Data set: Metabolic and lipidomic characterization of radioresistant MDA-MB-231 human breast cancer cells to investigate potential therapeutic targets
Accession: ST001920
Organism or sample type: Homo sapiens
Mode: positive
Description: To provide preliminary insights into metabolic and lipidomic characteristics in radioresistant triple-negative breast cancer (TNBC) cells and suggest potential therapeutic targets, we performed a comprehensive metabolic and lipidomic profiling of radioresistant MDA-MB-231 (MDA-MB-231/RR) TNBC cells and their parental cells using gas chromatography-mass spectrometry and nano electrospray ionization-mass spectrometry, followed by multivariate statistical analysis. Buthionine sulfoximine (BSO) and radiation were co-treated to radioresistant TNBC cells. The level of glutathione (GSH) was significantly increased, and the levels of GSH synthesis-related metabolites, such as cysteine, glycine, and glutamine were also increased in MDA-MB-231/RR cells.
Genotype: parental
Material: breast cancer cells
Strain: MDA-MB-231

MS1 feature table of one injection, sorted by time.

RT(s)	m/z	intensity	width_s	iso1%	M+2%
28	815.9	2.2e4	5	-	-
28	798.9	2.1e4	3	-	-
28	624.5	1.8e4	3	-	-
28	774.3	1.8e4	3	-	-
28	783.0	1.7e4	2	-	-
28	827.3	1.7e4	2	-	-
28	626.3	1.7e4	1	-	-
28	593.1	3.0e4	3	-	-
28	593.7	2.9e4	9	-	-
28	596.0	2.6e4	3	-	-
28	895.6	2.5e4	7	-	-
28	744.5	2.2e4	7	-	-
28	811.4	2.1e4	3	-	-
28	797.8	2.1e4	7	-	-
28	730.5	1.8e4	4	-	-
28	622.9	1.7e4	6	-	-
28	817.4	3.5e4	5	-	-
28	796.5	2.2e4	1	-	-
28	747.5	2.3e4	7	-	-
28	577.8	2.2e4	6	-	-
28	642.7	1.8e4	11	-	-
28	813.5	1.8e4	11	-	-
28	986.0	1.7e4	1	-	-
28	642.2	1.7e4	8	-	-
28	622.5	1.7e4	1	-	-
28	615.2	1.7e4	2	-	-
28	758.0	2.5e4	1	-	-
28	585.0	2.3e4	9	-	-
28	686.3	2.3e4	2	-	-
28	631.1	1.8e4	3	-	-
28	809.8	1.8e4	2	-	-
28	826.0	1.7e4	7	-	-
28	734.5	3.0e4	9	-	-
28	895.7	2.7e4	4	-	-
28	1034.3	2.2e4	3	-	-
28	1034.6	2.0e4	13	-	-
28	522.4	1.7e4	2	-	-
28	608.5	2.8e4	1	-	-
28	562.8	2.0e4	1	-	-
28	1028.9	1.9e4	2	-	-
28	576.8	2.5e4	6	-	-
28	834.1	2.0e4	5	-	-
28	824.0	1.8e4	5	-	-
28	747.7	1.8e4	2	-	-
28	842.9	1.8e4	4	61	-
29	794.5	2.1e4	7	-	-
29	639.2	2.0e4	12	-	-
29	641.3	1.9e4	12	-	-
29	820.2	3.3e4	1	-	-
29	816.9	3.2e4	8	-	-
29	598.6	2.1e4	4	-	-
29	1039.4	2.0e4	4	-	-
29	537.1	1.9e4	13	-	-
29	758.8	3.5e4	5	-	-
29	799.9	3.2e4	5	-	-
29	718.4	3.0e4	7	-	-
29	616.9	1.8e4	12	-	-
29	504.5	2.4e4	1	-	-
29	1035.9	2.4e4	6	-	-
29	577.6	2.2e4	9	-	-
29	766.5	2.1e4	5	-	-
29	642.2	2.0e4	7	-	-
29	835.1	1.9e4	5	-	-
29	823.4	1.8e4	5	-	-
29	775.2	2.3e4	2	-	-
29	748.5	2.2e4	7	-	-
29	671.2	1.8e4	3	-	-
29	608.7	3.5e4	9	-	-
29	762.6	2.5e4	2	-	-
29	626.0	2.1e4	6	-	-
29	814.4	2.0e4	4	-	-
29	836.3	1.9e4	6	-	-
29	719.6	1.7e4	6	-	-
29	818.0	3.3e4	5	-	-
29	1169.4	2.2e4	6	-	-
29	718.5	2.0e4	1	-	-
29	575.9	1.9e4	2	-	-
29	773.1	1.8e4	2	-	-
29	1070.2	1.7e4	4	82	-
29	626.9	3.1e4	15	-	-
29	1035.6	3.0e4	3	-	-
29	816.3	2.6e4	6	-	-
29	985.3	2.6e4	6	-	-
29	1037.1	2.6e4	6	-	-
29	823.1	2.6e4	5	-	-
29	806.3	2.2e4	6	-	-
29	627.5	2.1e4	2	-	-
29	1056.0	2.0e4	4	-	-
29	531.8	2.0e4	1	-	-
29	719.8	1.8e4	2	-	-
30	592.8	3.1e4	9	-	-
30	595.8	3.0e4	12	-	-
30	625.1	2.5e4	1	-	-
30	783.5	2.2e4	10	-	-
30	686.2	2.0e4	1	-	-
30	782.2	2.1e4	1	-	-
30	777.0	2.0e4	10	-	-
30	730.4	1.8e4	2	-	-
30	640.3	1.8e4	3	-	-
30	805.1	3.1e4	6	-	-
30	975.5	1.8e4	2	-	-
30	1071.6	1.7e4	2	-	-
30	758.2	2.9e4	4	-	-
30	1008.5	1.9e4	8	-	-
30	833.0	2.8e4	7	-	-
30	790.0	2.6e4	2	-	-
30	508.8	2.3e4	1	-	-
30	564.2	1.8e4	7	-	-
30	748.7	1.8e4	3	-	-
30	611.2	3.4e4	5	-	-
30	817.1	3.0e4	12	-	-
30	590.7	2.3e4	8	-	-
30	808.4	2.2e4	6	-	-
30	833.4	2.0e4	2	-	-
30	1042.5	2.0e4	2	-	-
30	795.6	1.8e4	5	-	-
30	815.6	1.8e4	1	-	-
30	789.6	3.4e4	3	59	-
30	579.4	2.6e4	6	-	-
30	607.7	2.2e4	10	-	-
30	768.5	2.9e4	5	-	-
30	508.6	2.6e4	9	50	-
30	809.4	2.5e4	16	82	-
30	680.3	1.7e4	1	-	-
31	812.6	2.2e4	4	-	-
31	834.4	1.9e4	7	-	-
31	616.9	1.9e4	13	-	-
31	810.2	1.9e4	3	-	-
31	830.6	1.8e4	10	-	-
31	734.7	2.9e4	2	-	-
31	679.7	2.1e4	2	-	-
31	706.5	2.7e4	12	59	-
31	1008.8	2.4e4	2	-	-
31	798.6	2.1e4	3	-	-
31	782.3	2.1e4	3	-	-
31	784.0	1.7e4	4	-	-
31	504.6	1.7e4	4	-	-
31	563.2	3.2e4	7	-	-
31	684.0	2.9e4	3	-	-
31	822.5	2.6e4	7	-	-
31	833.9	2.3e4	2	78	-
31	746.1	2.2e4	3	-	-
31	614.7	2.2e4	1	-	-
31	522.3	2.0e4	8	-	-
31	607.4	1.8e4	4	-	-
31	720.1	3.3e4	2	-	-
31	611.9	2.6e4	16	-	-
31	1036.2	2.5e4	12	-	-
31	593.3	2.3e4	1	-	-
31	824.6	2.1e4	17	-	-
31	1060.6	1.9e4	1	-	-
31	831.8	1.8e4	1	-	-
31	1072.5	1.7e4	1	65	-
31	606.8	2.4e4	15	-	-
31	721.4	2.2e4	5	-	-
31	639.9	1.8e4	4	-	-
31	827.4	1.8e4	1	-	-
31	531.7	2.4e4	1	-	-
31	770.7	2.1e4	1	-	-
31	844.7	1.7e4	2	-	-
31	718.4	2.7e4	6	-	-
31	563.5	2.3e4	2	-	-
31	577.4	1.8e4	1	-	-
32	1035.9	2.9e4	9	76	-
32	832.7	2.7e4	9	-	-
32	612.0	2.6e4	6	-	-
32	624.1	2.0e4	12	-	-
32	504.6	2.0e4	4	-	-
32	793.5	1.9e4	3	-	-
32	735.7	1.9e4	6	-	-
32	811.4	1.8e4	8	-	-
32	897.1	1.7e4	3	-	-
32	944.0	1.7e4	7	-	-
32	641.6	2.2e4	1	-	-
32	595.4	3.1e4	2	-	-
32	791.2	2.3e4	5	-	-
32	684.1	2.1e4	10	-	-
32	776.4	2.0e4	3	-	-
32	832.0	1.9e4	4	-	-
32	826.3	1.7e4	5	-	-
32	615.1	2.9e4	3	-	-
32	627.2	2.7e4	6	-	-
32	591.0	1.9e4	7	-	-
32	627.5	1.8e4	6	-	-
32	841.4	1.7e4	2	-	-
32	1042.6	1.7e4	2	-	-
32	784.6	3.5e4	9	-	-
32	532.2	2.7e4	7	44	-
32	798.9	2.4e4	5	-	-
32	775.1	2.3e4	4	-	-
32	686.1	1.7e4	8	-	-
32	609.3	3.3e4	12	-	-
32	613.0	3.0e4	3	-	-
32	759.4	2.6e4	2	-	-
32	508.7	2.5e4	4	-	-
32	706.4	2.3e4	3	-	-
32	576.6	2.3e4	6	-	-
32	1035.1	2.1e4	9	-	-
32	790.7	2.1e4	9	-	-
32	821.6	2.0e4	1	-	-
